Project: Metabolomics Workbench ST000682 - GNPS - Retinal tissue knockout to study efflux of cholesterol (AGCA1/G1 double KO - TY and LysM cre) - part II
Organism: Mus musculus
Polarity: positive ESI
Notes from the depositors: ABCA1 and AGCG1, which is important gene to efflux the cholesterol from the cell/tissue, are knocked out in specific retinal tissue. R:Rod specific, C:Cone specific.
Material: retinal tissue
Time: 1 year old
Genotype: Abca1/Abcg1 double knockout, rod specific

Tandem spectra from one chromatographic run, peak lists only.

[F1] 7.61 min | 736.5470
ions = [(74.097, 3), (184.073, 5), (429.376, 3), (565.558, 100), (685.435, 78), (701.406, 4), (701.588, 5), (706.573, 85)]

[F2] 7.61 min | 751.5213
ions = [(88.113, 49), (89.116, 8), (184.074, 7), (565.556, 100), (663.448, 4), (685.435, 79), (701.411, 6), (706.573, 89), (736.558, 94)]

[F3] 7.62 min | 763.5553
ions = [(184.073, 18), (565.550, 14), (685.430, 13), (706.572, 13), (736.550, 15), (751.562, 100)]

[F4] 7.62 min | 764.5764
ions = [(102.129, 9), (184.073, 28), (185.078, 5), (565.557, 7), (579.533, 16), (623.505, 5), (663.454, 3), (685.437, 8), (706.574, 9), (736.563, 8), (751.562, 79), (764.581, 100)]

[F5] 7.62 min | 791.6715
ions = [(184.074, 100), (185.076, 11), (787.672, 79), (789.105, 5)]

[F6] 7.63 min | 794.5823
ions = [(184.074, 26), (185.077, 4), (791.639, 100)]

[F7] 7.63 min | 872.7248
ions = [(184.073, 14), (651.536, 47), (790.635, 100), (791.639, 30), (792.552, 30), (814.687, 7), (848.644, 52), (872.721, 17)]

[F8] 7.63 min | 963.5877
ions = [(184.072, 8), (309.279, 8), (651.533, 45), (685.433, 26), (790.630, 100), (791.637, 29), (792.555, 26), (814.685, 16), (848.630, 29), (848.687, 15), (872.583, 4), (872.712, 39), (963.590, 22)]

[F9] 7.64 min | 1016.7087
ions = [(184.073, 12), (301.139, 2), (309.283, 4), (651.535, 24), (685.428, 45), (790.636, 67), (791.646, 16), (792.558, 12), (814.631, 2), (814.693, 8), (848.653, 33), (872.723, 25), (963.595, 19), (963.665, 3), (963.723, 9), (1016.714, 100)]

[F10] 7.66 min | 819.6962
ions = [(184.073, 9), (607.568, 4), (627.533, 3), (629.550, 10), (750.575, 5), (753.540, 16), (790.629, 10), (809.652, 20), (812.617, 100)]

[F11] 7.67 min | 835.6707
ions = [(184.073, 5), (185.077, 1), (629.548, 1), (652.600, 8), (750.579, 1), (753.543, 2), (761.594, 1), (776.594, 16), (790.632, 1), (809.651, 3), (812.616, 16), (819.669, 16), (835.662, 100)]

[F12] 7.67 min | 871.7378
ions = [(184.074, 4), (652.596, 17), (776.592, 28), (812.615, 4), (813.683, 7), (819.670, 3), (835.575, 5), (835.664, 100)]

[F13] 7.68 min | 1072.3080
ions = [(184.073, 3), (652.596, 10), (776.591, 20), (813.688, 16), (835.666, 100), (871.580, 5), (871.635, 5), (871.699, 4), (871.748, 4), (1072.309, 3)]

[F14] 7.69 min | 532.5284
ions = [(89.063, 5), (133.090, 7), (143.015, 20), (151.098, 100), (333.297, 5), (532.526, 54)]

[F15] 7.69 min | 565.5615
ions = [(59.063, 12), (133.088, 8), (143.014, 7), (151.097, 100), (281.298, 12), (282.282, 30), (299.313, 15), (309.331, 7), (310.311, 27), (310.332, 4), (319.278, 6), (319.292, 3), (327.341, 6), (333.311, 8), (347.312, 8), (515.422, 8), (515.512, 5), (532.422, 5), (532.487, 19), (532.534, 82)]

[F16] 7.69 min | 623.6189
ions = [(59.063, 23), (151.095, 7), (250.255, 12), (252.271, 4), (264.270, 60), (281.299, 7), (282.282, 22), (292.304, 11), (299.308, 6), (301.145, 43), (302.147, 44), (309.334, 10), (310.311, 23), (327.338, 9), (333.304, 5), (532.437, 3), (532.530, 31), (532.557, 9), (544.541, 6), (562.558, 100), (563.562, 6), (565.288, 4), (565.337, 4), (565.488, 3), (565.569, 57), (580.292, 9), (580.548, 71), (623.619, 37)]

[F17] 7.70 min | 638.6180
ions = [(59.063, 5), (271.241, 6), (289.253, 16), (313.275, 80), (314.280, 6), (337.271, 4), (339.289, 5), (363.291, 68), (364.301, 4), (365.295, 3), (532.532, 4), (562.557, 10), (565.565, 7), (580.547, 5), (601.521, 89), (603.528, 11), (619.531, 48), (621.316, 4), (623.621, 4), (636.558, 100), (638.610, 24)]

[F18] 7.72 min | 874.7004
ions = [(184.074, 16), (816.650, 100), (874.703, 10)]

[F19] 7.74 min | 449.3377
ions = [(59.063, 40), (149.024, 100), (167.033, 8), (279.161, 6), (391.284, 23), (449.344, 15)]

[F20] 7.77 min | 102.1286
ions = [(58.068, 3), (60.047, 56), (60.084, 25), (102.129, 100)]

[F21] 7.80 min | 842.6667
ions = [(184.073, 25), (301.141, 5), (327.289, 6), (339.292, 5), (363.293, 4), (385.275, 3), (413.267, 10), (605.319, 16), (607.566, 58), (627.539, 4), (631.541, 4), (645.536, 3), (648.507, 9), (648.548, 6), (657.569, 3), (662.579, 8), (748.590, 63), (842.665, 100)]

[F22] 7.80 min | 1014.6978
ions = [(184.073, 17), (413.268, 5), (605.315, 7), (607.561, 32), (648.517, 5), (662.564, 5), (748.599, 29), (831.632, 3), (842.667, 100), (955.613, 3), (1014.692, 52)]

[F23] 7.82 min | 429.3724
ions = [(122.037, 3), (123.033, 4), (149.023, 61), (150.026, 77), (151.028, 100), (165.090, 11), (206.091, 7), (207.092, 10), (281.164, 8), (281.180, 4), (429.376, 33)]

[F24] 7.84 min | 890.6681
ions = [(184.074, 17), (551.500, 5), (579.536, 28), (591.499, 21), (633.582, 100), (694.535, 3), (756.579, 14), (774.603, 68), (832.662, 61), (890.657, 94)]

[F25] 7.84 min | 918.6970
ions = [(184.073, 20), (579.532, 7), (591.497, 7), (633.581, 25), (756.570, 4), (774.603, 20), (832.628, 5), (832.668, 10), (890.668, 61), (918.698, 100)]

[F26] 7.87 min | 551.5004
ions = [(149.023, 5), (205.085, 2), (239.237, 2), (313.148, 2), (313.211, 1), (313.273, 14), (549.750, 1), (551.503, 100)]

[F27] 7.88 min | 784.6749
ions = [(219.175, 4), (264.268, 24), (309.277, 25), (313.274, 3), (551.502, 100), (551.632, 21), (586.590, 10), (601.514, 6), (604.600, 38), (622.611, 6), (643.599, 12), (725.512, 10), (766.657, 80)]

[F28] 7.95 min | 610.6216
ions = [(252.268, 5), (264.269, 59), (282.278, 8), (292.299, 15), (546.570, 4), (558.565, 10), (576.574, 100), (594.583, 16)]

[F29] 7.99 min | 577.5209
ions = [(57.070, 3), (59.062, 3), (67.058, 2), (123.125, 2), (132.137, 6), (135.119, 2), (149.024, 9), (170.087, 1), (195.129, 6), (205.097, 2), (236.134, 3), (251.042, 4), (265.274, 4), (279.093, 9), (279.151, 3), (292.298, 3), (337.147, 1), (337.213, 19), (337.257, 6), (363.300, 3), (363.337, 2), (380.212, 4), (380.236, 3), (380.270, 10), (380.288, 9), (380.358, 5), (517.814, 3), (577.516, 100)]

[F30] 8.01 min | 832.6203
ions = [(385.272, 12), (392.292, 6), (439.209, 3), (495.269, 15), (551.327, 17), (607.391, 23), (663.453, 76), (667.527, 100), (680.480, 10), (680.651, 7), (776.552, 30), (832.621, 93)]

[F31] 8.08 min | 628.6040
ions = [(250.253, 6), (256.264, 8), (262.252, 65), (264.272, 4), (280.264, 10), (311.297, 9), (341.306, 4), (478.390, 18), (540.532, 100), (584.575, 4), (602.585, 81), (610.594, 5), (628.600, 81)]

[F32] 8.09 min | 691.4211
ions = [(301.138, 23), (413.267, 67), (642.580, 14), (668.535, 100), (668.593, 53), (678.649, 29), (683.501, 54), (691.418, 19)]

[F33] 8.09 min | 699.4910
ions = [(301.143, 24), (413.265, 73), (579.542, 5), (642.584, 10), (668.542, 100), (678.657, 20), (683.504, 35), (691.419, 12), (691.530, 13), (699.497, 38)]

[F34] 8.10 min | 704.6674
ions = [(59.063, 32), (301.143, 19), (313.275, 3), (413.269, 55), (579.534, 8), (601.508, 4), (601.526, 7), (628.600, 5), (642.587, 4), (666.502, 3), (668.528, 70), (668.598, 37), (678.561, 2), (678.653, 18), (683.508, 40), (683.599, 3), (691.414, 6), (691.439, 8), (691.529, 14), (691.599, 3), (699.495, 50), (699.638, 3), (699.675, 3), (704.668, 100)]

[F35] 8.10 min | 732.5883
ions = [(184.074, 8), (301.145, 7), (313.275, 12), (341.306, 5), (413.264, 35), (420.324, 5), (579.536, 7), (591.575, 4), (601.514, 8), (668.534, 42), (668.600, 15), (678.647, 13), (683.487, 12), (683.519, 9), (691.416, 12), (691.520, 7), (699.489, 36), (699.671, 3), (704.486, 3), (704.555, 5), (704.601, 16), (704.665, 100), (732.593, 55)]

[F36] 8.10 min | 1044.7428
ions = [(184.073, 10), (339.289, 4), (367.321, 45), (392.295, 17), (420.324, 5), (617.589, 11), (668.525, 6), (668.589, 4), (683.513, 4), (699.496, 7), (704.662, 15), (732.590, 13), (758.607, 97), (1044.744, 100)]

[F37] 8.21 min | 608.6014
ions = [(59.066, 3), (149.024, 24), (264.266, 4), (279.095, 6), (366.172, 3), (366.264, 59), (425.324, 15), (442.193, 4), (442.349, 4), (449.340, 100), (449.375, 9), (590.572, 14), (590.615, 11)]

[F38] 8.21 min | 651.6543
ions = [(149.024, 6), (250.244, 8), (264.267, 8), (279.086, 4), (282.276, 8), (366.182, 7), (366.263, 38), (425.310, 6), (425.328, 6), (442.322, 5), (442.345, 6), (442.360, 4), (449.234, 4), (449.337, 100), (590.579, 17), (590.603, 10), (608.550, 4), (608.579, 6)]

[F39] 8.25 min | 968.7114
ions = [(271.241, 2), (289.254, 3), (341.307, 17), (363.291, 12), (383.317, 1), (411.350, 1), (467.410, 1), (495.267, 1), (496.273, 2), (552.326, 1), (608.395, 3), (628.554, 3), (629.550, 18), (647.557, 11), (664.459, 7), (664.588, 21), (763.667, 1), (785.645, 5), (909.636, 8), (968.712, 100)]

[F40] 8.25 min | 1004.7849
ions = [(184.074, 4), (341.305, 4), (629.553, 6), (647.557, 4), (664.586, 8), (785.646, 7), (909.637, 11), (946.722, 34), (968.710, 100), (1004.778, 11)]

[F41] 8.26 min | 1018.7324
ions = [(184.073, 9), (629.559, 1), (664.587, 2), (785.646, 2), (909.635, 3), (946.731, 21), (968.713, 30), (1004.781, 6), (1018.730, 100)]

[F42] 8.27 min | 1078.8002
ions = [(885.676, 31), (1009.672, 36), (1020.745, 32), (1068.743, 100), (1069.752, 3), (1078.803, 8)]

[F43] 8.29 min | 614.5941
ions = [(313.275, 53), (327.291, 13), (341.307, 52), (579.537, 100), (597.543, 8)]

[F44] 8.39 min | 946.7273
ions = [(184.072, 28), (556.508, 4), (619.534, 7), (655.575, 3), (670.611, 93), (834.507, 5), (834.597, 100), (946.729, 99)]

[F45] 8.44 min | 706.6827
ions = [(59.063, 15), (264.269, 2), (495.269, 4), (551.331, 5), (604.606, 2), (607.391, 7), (630.619, 11), (648.628, 3), (663.452, 30), (672.617, 9), (677.548, 7), (680.490, 4), (680.670, 57), (706.684, 100)]

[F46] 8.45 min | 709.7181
ions = [(88.113, 4), (630.617, 7), (663.456, 9), (677.551, 3), (680.667, 24), (706.542, 3), (706.685, 100), (709.711, 14)]

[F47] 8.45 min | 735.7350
ions = [(88.113, 8), (184.073, 27), (185.076, 4), (604.612, 4), (630.618, 11), (663.454, 10), (672.625, 5), (680.671, 25), (706.683, 100), (709.713, 29), (735.735, 36)]

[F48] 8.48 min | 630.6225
ions = [(252.269, 4), (262.252, 14), (264.268, 44), (280.262, 3), (282.279, 8), (475.412, 2), (548.425, 50), (548.522, 3), (548.558, 2), (586.594, 3), (604.538, 11), (604.604, 55), (612.611, 6), (630.616, 100)]

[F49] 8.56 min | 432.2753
ions = [(119.085, 22), (135.080, 6), (154.120, 6), (279.094, 7), (279.106, 6), (301.142, 100), (338.340, 6), (352.243, 5), (352.354, 21), (366.177, 6), (366.205, 3), (366.216, 3), (366.269, 97), (366.331, 3), (366.356, 4), (415.226, 16), (415.257, 4)]

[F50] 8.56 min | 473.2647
ions = [(59.063, 23), (119.083, 7), (135.079, 8), (154.118, 12), (177.115, 5), (219.064, 8), (279.094, 20), (300.185, 3), (301.141, 100), (331.261, 3), (352.148, 5), (352.357, 20), (366.213, 4), (366.265, 98), (366.319, 4), (366.366, 8), (415.221, 13), (415.263, 21), (432.214, 8), (432.255, 8), (432.279, 11), (473.271, 33)]

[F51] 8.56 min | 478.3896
ions = [(88.113, 100), (301.144, 12), (366.263, 12), (473.270, 4), (478.390, 20)]
